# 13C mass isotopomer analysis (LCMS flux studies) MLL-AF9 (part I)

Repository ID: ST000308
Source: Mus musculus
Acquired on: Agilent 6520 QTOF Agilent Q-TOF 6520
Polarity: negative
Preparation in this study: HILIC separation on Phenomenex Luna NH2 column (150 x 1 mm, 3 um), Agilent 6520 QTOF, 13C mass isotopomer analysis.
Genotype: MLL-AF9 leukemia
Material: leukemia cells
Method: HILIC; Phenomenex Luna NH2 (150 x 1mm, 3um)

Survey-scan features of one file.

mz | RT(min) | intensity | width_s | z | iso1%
772.526 | 12.18 | 1.5e3 | 12 | - | -
257.924 | 12.21 | 5.1e3 | 145 | - | -
235.181 | 12.21 | 1.4e3 | 59 | - | -
507.205 | 12.23 | 2.3e3 | 12 | 1 | 30
769.535 | 12.23 | 1.4e3 | 148 | - | -
198.953 | 12.24 | 1.9e3 | 38 | - | -
311.910 | 12.29 | 2.1e3 | 55 | - | -
292.889 | 12.31 | 1.7e3 | 34 | - | -
173.956 | 12.31 | 1.4e3 | 48 | - | -
332.915 | 12.33 | 3.5e3 | 135 | - | -
613.394 | 12.33 | 1.7e3 | 14 | - | -
795.549 | 12.34 | 2.7e3 | 152 | - | -
465.150 | 12.34 | 1.8e3 | 8 | - | -
819.591 | 12.34 | 1.5e3 | 114 | - | -
670.225 | 12.34 | 1.3e3 | 27 | - | -
324.092 | 12.36 | 5.3e3 | 11 | - | -
787.531 | 12.36 | 3.1e3 | 244 | 1 | 44
276.931 | 12.36 | 3.1e3 | 111 | - | -
326.034 | 12.36 | 1.5e3 | 21 | - | -
303.076 | 12.38 | 1.3e3 | 20 | - | -
329.093 | 12.39 | 2.0e3 | 46 | - | -
288.059 | 12.41 | 3.0e3 | 9 | - | -
134.895 | 12.41 | 1.4e3 | 9 | - | -
271.098 | 12.43 | 1.5e3 | 29 | - | -
285.091 | 12.43 | 1.3e3 | 15 | - | -
248.046 | 12.43 | 1.3e3 | 13 | - | -
259.920 | 12.44 | 4.2e3 | 129 | - | -
289.060 | 12.46 | 2.1e3 | 17 | - | -
501.099 | 12.46 | 1.5e3 | 42 | - | -
794.547 | 12.48 | 5.3e3 | 161 | - | -
313.906 | 12.48 | 1.8e3 | 16 | - | -
269.076 | 12.48 | 1.4e3 | 8 | - | -
599.377 | 12.48 | 1.3e3 | 18 | 1 | 39
274.140 | 12.49 | 3.2e3 | 12 | - | -
329.921 | 12.49 | 1.8e3 | 80 | - | -
317.094 | 12.49 | 1.4e3 | 16 | - | -
306.079 | 12.51 | 2.2e3 | 9 | - | -
388.130 | 12.51 | 2.1e3 | 53 | - | -
148.863 | 12.51 | 2.0e3 | 94 | - | -
271.096 | 12.51 | 1.2e3 | 15 | - | -
